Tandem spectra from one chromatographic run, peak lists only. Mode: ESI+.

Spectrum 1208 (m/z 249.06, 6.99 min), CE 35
97.00	1
100.99	6
114.99	32
117.07	11
133.06	2
135.01	1
148.15	3
173.01	100
174.10	3
175.11	6
186.17	1
228.12	8
229.19	2
230.10	2
231.09	7
232.16	2

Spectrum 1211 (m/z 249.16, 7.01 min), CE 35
100.93	9
115.07	31
116.21	1
117.02	13
133.00	1
159.27	2
173.01	100
174.16	7
175.17	4
193.13	1
228.22	3
229.17	3
230.47	2
231.15	7
232.11	2
240.24	3

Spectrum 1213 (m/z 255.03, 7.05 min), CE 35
123.04	100
124.05	20

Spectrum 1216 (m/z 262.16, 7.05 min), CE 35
116.14	9
156.19	3
164.16	5
166.29	4
174.20	3
182.06	14
184.12	18
185.16	3
188.10	9
194.16	36
195.14	4
212.07	9
216.16	100
217.24	11
226.10	16
230.19	8
244.09	55
245.10	10

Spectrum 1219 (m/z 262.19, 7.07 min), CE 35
116.16	10
164.16	3
166.11	7
182.09	15
184.14	17
188.18	6
194.10	35
195.18	5
212.08	10
214.13	5
216.15	100
217.27	10
226.23	12
227.32	3
230.15	13
244.08	54
245.17	7
247.18	7

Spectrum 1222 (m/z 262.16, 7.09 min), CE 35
116.05	9
152.14	4
162.09	3
164.18	3
166.17	8
182.07	11
184.14	17
188.21	8
194.10	36
212.06	11
214.14	3
216.15	100
217.17	14
226.18	12
230.23	11
244.08	50
245.12	8
247.18	3

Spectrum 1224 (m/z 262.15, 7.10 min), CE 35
116.13	8
152.15	3
156.01	3
166.12	6
182.14	12
184.15	17
188.20	10
194.16	36
195.09	4
212.07	13
214.15	4
216.11	100
217.17	10
226.12	13
230.15	7
244.12	58
245.16	7
247.11	5

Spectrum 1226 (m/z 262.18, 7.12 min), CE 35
116.02	7
162.16	4
166.17	5
182.09	12
184.15	16
185.15	4
187.97	6
194.18	28
195.19	4
212.14	9
214.22	3
216.14	100
217.23	9
226.10	12
230.05	8
244.13	48
245.24	7
247.12	4

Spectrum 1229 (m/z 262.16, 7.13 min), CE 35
116.08	8
164.10	3
166.10	5
182.13	14
184.13	17
185.18	3
188.21	8
194.08	35
195.16	4
196.25	4
212.13	11
216.18	100
217.19	9
226.31	13
230.08	7
244.17	58
245.26	11
247.13	4

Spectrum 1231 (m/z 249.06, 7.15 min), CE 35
101.05	7
115.04	31
116.32	1
117.12	11
134.88	1
152.77	1
173.02	100
174.07	4
175.12	7
191.04	1
205.31	1
212.07	1
228.12	3
230.07	3
231.00	9
232.12	3
239.47	1
241.78	1

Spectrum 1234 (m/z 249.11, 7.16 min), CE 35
88.11	1
100.99	6
114.47	2
115.12	33
116.39	3
117.12	12
133.09	2
159.09	2
173.02	100
174.23	6
175.15	7
191.14	1
228.08	3
229.01	2
230.00	2
231.02	8
232.05	2
241.21	1

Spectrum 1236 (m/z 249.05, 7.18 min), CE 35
101.01	6
114.99	34
117.14	14
133.18	2
173.01	100
174.07	3
175.12	6
191.12	2
227.24	1
228.08	2
228.97	1
230.31	3
231.08	7
232.17	2
239.06	2

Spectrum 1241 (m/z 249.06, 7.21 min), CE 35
101.06	6
114.93	32
116.14	1
117.03	10
152.84	2
173.02	100
174.30	6
175.08	5
190.86	1
226.95	1
228.03	3
230.44	2
231.09	6
232.14	1
239.86	1
241.18	2

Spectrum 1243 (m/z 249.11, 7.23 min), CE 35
101.07	6
114.94	29
117.06	10
133.02	1
173.00	100
174.05	4
174.99	7
191.04	1
228.17	1
230.27	2
231.04	6
232.11	1

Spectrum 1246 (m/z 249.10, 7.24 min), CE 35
100.98	5
114.99	27
116.15	1
117.10	11
152.78	2
154.11	3
173.04	100
174.05	4
174.98	6
190.95	2
228.20	1
230.17	2
230.98	6
232.09	1

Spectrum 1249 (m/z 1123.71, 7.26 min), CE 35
863.35	2
864.50	2
898.60	2
994.59	7
995.57	3
1037.65	3
1038.72	4
1039.66	1
1061.63	1
1065.66	100
1066.61	60
1067.72	24
1094.88	1
1095.78	3
1096.75	2
1105.70	24
1106.77	15
1107.68	4

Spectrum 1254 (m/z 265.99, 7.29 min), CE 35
104.11	1
168.99	7
169.96	5
198.31	1
219.07	2
246.93	5
249.16	100
255.88	2
256.94	1

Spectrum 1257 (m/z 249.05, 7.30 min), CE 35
101.08	5
114.98	32
117.00	13
130.96	3
133.14	1
153.93	28
172.95	100
174.17	4
175.10	5
183.03	4
190.98	1
193.13	2
226.99	1
230.99	5
240.95	3

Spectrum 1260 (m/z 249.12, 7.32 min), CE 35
100.96	5
114.95	31
116.88	13
131.04	3
133.10	1
154.05	41
173.02	100
174.07	6
174.99	7
183.12	11
191.23	1
228.32	1
230.84	5
240.87	4

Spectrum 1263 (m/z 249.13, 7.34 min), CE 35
101.08	5
115.03	34
116.12	2
117.11	13
131.02	3
133.13	2
153.97	51
173.01	100
174.17	6
175.12	9
183.06	18
191.04	1
227.05	1
230.10	2
231.07	5
232.18	1
239.56	1
240.96	5

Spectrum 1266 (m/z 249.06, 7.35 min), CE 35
101.03	7
114.96	29
116.13	1
117.07	10
131.14	6
133.02	2
153.95	52
172.97	100
174.05	3
174.89	8
183.00	24
190.95	1
227.26	1
230.97	6
240.95	6

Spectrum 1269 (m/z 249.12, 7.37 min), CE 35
101.10	6
114.93	34
116.17	2
117.10	12
131.03	4
133.11	1
135.04	1
154.07	54
173.03	100
174.06	6
175.08	8
182.96	20
191.18	3
230.36	1
231.04	6
232.10	2
240.91	4

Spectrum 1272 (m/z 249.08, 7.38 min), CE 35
101.01	5
114.54	6
115.15	26
116.09	1
117.12	14
131.13	4
133.08	2
154.01	55
154.64	3
172.98	100
174.04	4
174.99	7
183.03	31
191.08	1
227.05	2
230.35	2
230.97	5
241.01	6

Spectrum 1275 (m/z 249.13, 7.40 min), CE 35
101.14	6
114.96	31
116.17	3
117.04	12
131.01	4
133.08	2
135.08	2
154.06	57
158.97	1
173.04	100
174.18	7
175.04	5
183.04	36
227.00	1
230.14	2
231.10	7
240.12	1
241.03	10

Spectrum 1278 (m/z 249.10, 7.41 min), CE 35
101.03	5
115.06	30
116.20	1
117.03	10
130.99	3
132.90	2
134.96	2
154.02	43
173.01	100
174.14	5
175.08	6
183.04	23
193.07	1
230.27	2
231.09	5
241.06	3
242.12	1

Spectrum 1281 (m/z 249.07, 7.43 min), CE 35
100.97	5
114.98	33
117.09	14
130.97	3
133.12	1
135.06	1
153.99	49
162.76	1
173.00	100
174.06	6
174.99	5
183.03	32
191.14	2
191.84	2
193.00	1
230.14	1
230.98	7
240.98	7

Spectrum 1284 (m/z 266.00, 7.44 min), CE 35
169.06	15
198.08	13
199.10	6
201.98	1
219.01	1
238.06	1
247.17	3
249.13	100

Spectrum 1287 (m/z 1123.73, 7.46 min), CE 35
863.50	2
864.52	2
898.44	2
899.40	1
948.68	1
994.54	7
995.63	4
1037.69	3
1038.75	2
1065.63	100
1066.68	64
1067.70	23
1095.77	4
1096.61	2
1097.66	1
1105.70	26
1106.70	16
1107.74	6

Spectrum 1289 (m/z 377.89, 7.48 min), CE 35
308.02	34
308.99	14
309.94	100
310.92	12

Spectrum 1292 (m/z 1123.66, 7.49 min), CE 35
863.60	3
864.57	2
948.42	1
966.88	1
994.72	7
995.62	6
1037.66	3
1038.70	3
1061.67	1
1065.60	100
1066.65	56
1067.71	20
1077.77	1
1095.65	3
1096.68	2
1105.69	23
1106.71	16
1107.66	6

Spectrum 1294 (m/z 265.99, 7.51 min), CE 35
169.02	14
170.23	1
198.07	11
198.99	5
202.03	1
218.99	1
237.95	2
247.02	2
249.01	100
256.23	3
257.09	2

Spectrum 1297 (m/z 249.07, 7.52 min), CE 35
101.09	5
115.09	31
115.96	1
116.99	14
131.07	3
132.98	2
134.89	2
139.78	1
154.02	39
173.00	100
174.30	4
175.16	7
183.06	17
227.19	1
230.09	2
231.00	6
239.00	1
240.99	5

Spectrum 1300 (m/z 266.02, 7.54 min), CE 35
169.04	7
198.08	4
199.15	2
237.97	1
247.01	2
249.01	100
255.93	2
256.98	2

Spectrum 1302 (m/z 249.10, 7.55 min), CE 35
100.99	7
115.06	30
116.19	1
117.05	15
131.01	3
133.05	2
139.69	1
153.96	29
154.72	2
172.98	100
173.93	5
174.96	6
182.96	12
191.25	1
230.41	2
231.19	4
232.11	1
241.12	3

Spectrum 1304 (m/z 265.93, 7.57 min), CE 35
169.12	7
170.11	2
197.93	2
198.93	3
218.98	1
238.04	2
247.00	4
249.11	100
255.89	1
257.04	1

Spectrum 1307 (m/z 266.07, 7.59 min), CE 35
169.02	5
198.20	1
199.19	2
224.98	1
238.05	2
246.12	1
247.09	2
248.58	9
249.20	100
256.91	1

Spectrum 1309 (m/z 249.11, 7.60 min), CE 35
101.04	6
114.99	34
116.32	2
117.01	12
131.12	2
133.04	2
154.04	30
154.68	2
162.88	2
173.04	100
174.10	5
175.08	7
183.01	9
190.99	2
230.97	6
232.13	2
240.07	2
240.97	3

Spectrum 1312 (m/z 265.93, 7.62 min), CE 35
169.10	4
198.03	1
199.18	1
247.09	3
249.05	100
256.18	1

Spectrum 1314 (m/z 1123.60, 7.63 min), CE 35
863.40	2
864.46	2
881.35	2
898.58	1
994.51	7
995.57	4
996.84	1
1037.74	3
1038.70	2
1062.69	1
1065.63	100
1066.63	50
1067.72	19
1095.58	2
1096.63	3
1105.59	24
1106.64	16
1107.76	5

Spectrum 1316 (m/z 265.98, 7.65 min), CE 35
169.17	3
170.15	1
225.01	1
237.93	1
246.09	1
247.10	3
249.06	100

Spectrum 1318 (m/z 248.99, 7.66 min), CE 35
97.14	1
100.99	5
114.98	31
116.33	1
117.14	12
132.91	1
153.99	17
162.90	2
173.00	100
174.08	3
175.08	7
183.00	3
193.02	1
204.85	2
207.89	4
231.04	5
241.03	1

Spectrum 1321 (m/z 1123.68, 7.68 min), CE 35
768.56	1
863.42	1
864.33	3
994.65	8
995.58	3
996.45	1
1021.62	1
1037.59	3
1038.54	3
1065.66	100
1066.65	58
1067.64	18
1095.68	2
1096.79	2
1105.67	22
1106.74	15
1107.85	6

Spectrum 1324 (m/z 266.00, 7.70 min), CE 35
202.05	1
213.00	2
224.98	2
237.98	2
247.00	2
249.07	100
255.90	2
256.88	2

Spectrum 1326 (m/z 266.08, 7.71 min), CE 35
213.09	2
225.02	1
238.06	1
247.09	1
249.06	100

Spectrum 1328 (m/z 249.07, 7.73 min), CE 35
101.07	6
114.98	30
116.97	11
133.12	2
134.97	1
154.11	6
162.95	1
173.02	100
174.13	5
174.93	7
191.07	2
205.04	2
206.83	1
207.96	5
231.02	5
241.09	2

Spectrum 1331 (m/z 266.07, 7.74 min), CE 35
213.12	3
214.11	2
225.15	1
249.01	100
256.30	2

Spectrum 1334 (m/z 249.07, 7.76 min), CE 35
101.08	5
114.95	32
117.02	12
132.99	2
154.09	4
162.99	2
173.02	100
174.45	3
175.11	6
191.16	1
204.81	2
207.90	5
231.03	5

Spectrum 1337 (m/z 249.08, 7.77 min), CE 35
101.05	6
114.98	27
116.12	2
116.99	11
132.92	1
154.04	3
173.03	100
174.17	4
175.11	6
183.16	2
204.85	1
207.86	3
228.20	1
230.32	2
231.18	4

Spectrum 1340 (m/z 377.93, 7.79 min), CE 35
308.03	16
309.34	29
310.03	100
311.01	11
337.06	1

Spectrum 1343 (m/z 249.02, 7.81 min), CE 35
100.46	2
101.13	6
115.04	38
117.09	12
132.95	2
153.95	2
162.86	2
173.01	100
174.21	3
175.12	8
190.75	1
204.36	2
205.02	1
207.93	4
231.05	5

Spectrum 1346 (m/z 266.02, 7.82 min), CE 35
213.09	6
214.13	2
221.14	1
225.03	2
249.08	100
255.78	1

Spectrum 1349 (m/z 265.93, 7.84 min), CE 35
169.05	2
213.04	7
214.13	2
219.09	1
225.09	2
246.99	2
249.04	100

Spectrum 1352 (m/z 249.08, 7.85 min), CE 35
101.07	5
114.99	30
116.23	2
117.09	13
133.00	1
154.10	2
162.92	1
172.98	100
173.99	4
174.90	6
191.04	1
193.10	1
204.57	2
207.83	3
231.09	6

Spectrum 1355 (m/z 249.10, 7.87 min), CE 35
101.04	4
114.96	29
116.36	2
117.03	8
133.03	1
135.04	1
154.03	2
162.87	1
173.01	100
173.99	5
174.99	6
192.97	1
204.90	2
206.99	1
208.00	3
230.36	2
231.01	4

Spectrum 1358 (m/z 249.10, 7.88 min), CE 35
100.96	5
114.96	30
116.98	14
133.10	2
134.98	1
154.02	2
172.98	100
174.01	4
175.04	5
204.92	1
207.95	4
231.06	3

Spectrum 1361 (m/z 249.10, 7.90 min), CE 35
101.07	5
114.98	30
117.05	11
133.08	1
154.06	3
163.01	1
172.99	100
174.03	5
175.14	7
204.85	3
207.85	5
230.62	1
231.24	5

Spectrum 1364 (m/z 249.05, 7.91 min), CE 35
100.98	5
115.07	33
117.11	14
133.04	1
135.09	1
154.09	2
159.11	2
172.99	100
174.28	4
175.12	6
204.66	2
207.87	5
228.13	1
231.02	6

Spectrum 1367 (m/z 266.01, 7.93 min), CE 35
213.09	6
224.95	2
237.93	1
244.83	1
246.88	1
249.06	100

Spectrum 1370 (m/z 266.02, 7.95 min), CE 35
213.18	4
225.03	2
249.05	100

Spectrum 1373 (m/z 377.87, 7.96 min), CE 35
307.96	39
309.13	22
309.94	100
310.92	11

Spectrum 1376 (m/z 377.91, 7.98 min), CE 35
308.04	20
309.17	20
310.01	100
311.00	12

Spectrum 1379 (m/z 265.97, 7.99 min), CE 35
169.21	1
213.11	6
214.11	2
225.04	2
247.27	1
249.04	100

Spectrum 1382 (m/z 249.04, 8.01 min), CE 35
97.12	2
100.95	6
115.04	34
117.05	10
133.10	2
172.99	100
173.97	3
174.94	6
204.57	2
207.89	4
230.97	6

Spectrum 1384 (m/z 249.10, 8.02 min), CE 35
100.99	4
115.00	30
116.34	1
117.15	10
133.18	2
152.93	1
154.04	2
158.95	1
173.00	100
174.13	5
175.10	6
204.65	2
207.98	4
231.09	5

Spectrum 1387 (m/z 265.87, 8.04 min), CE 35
212.93	6
213.96	2
224.99	3
238.06	1
247.19	2
249.07	100

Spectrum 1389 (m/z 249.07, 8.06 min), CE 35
101.04	6
114.99	31
117.03	15
133.11	2
173.04	100
174.15	4
175.10	6
190.99	1
204.97	1
208.09	3
231.03	5
232.03	1

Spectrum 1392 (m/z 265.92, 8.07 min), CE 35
202.06	1
213.10	8
218.99	1
224.92	3
238.12	2
246.90	2
249.06	100
255.76	1

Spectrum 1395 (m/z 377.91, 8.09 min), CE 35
307.95	19
308.98	16
309.93	100
310.91	12

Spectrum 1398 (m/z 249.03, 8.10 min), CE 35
97.14	1
101.04	6
115.04	33
116.99	12
132.98	1
159.12	1
172.99	100
173.87	1
174.93	6
204.88	2
207.90	4
230.99	7

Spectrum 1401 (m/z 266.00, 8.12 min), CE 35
213.07	4
224.91	2
237.98	2
249.11	100

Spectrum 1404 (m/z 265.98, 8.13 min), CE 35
202.08	2
213.11	8
214.03	1
214.88	1
218.98	2
224.03	1
224.94	3
238.04	2
247.05	2
249.06	100

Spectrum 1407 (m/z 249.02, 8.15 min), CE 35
101.03	6
115.03	32
116.94	11
133.15	1
154.02	1
173.02	100
174.13	2
175.07	5
191.26	1
204.64	2
207.96	3
230.96	5
232.10	1
239.11	2

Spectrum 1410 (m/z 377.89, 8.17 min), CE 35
308.03	41
309.25	31
309.96	100
310.93	14
337.13	1

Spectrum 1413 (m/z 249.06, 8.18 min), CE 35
101.05	6
114.50	2
115.11	29
116.16	1
117.08	12
133.05	1
154.09	2
159.20	1
172.98	100
173.99	3
175.10	6
191.03	1
204.96	1
206.83	1
207.98	3
231.04	5
232.03	1
239.13	1

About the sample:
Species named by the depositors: Lotus japonicus
Acquired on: LTQ-FT (Thermo Fisher Scientific)
Sample: organism: Lotus japonicus; tissue: leaf; ecotype: MG-20
Project: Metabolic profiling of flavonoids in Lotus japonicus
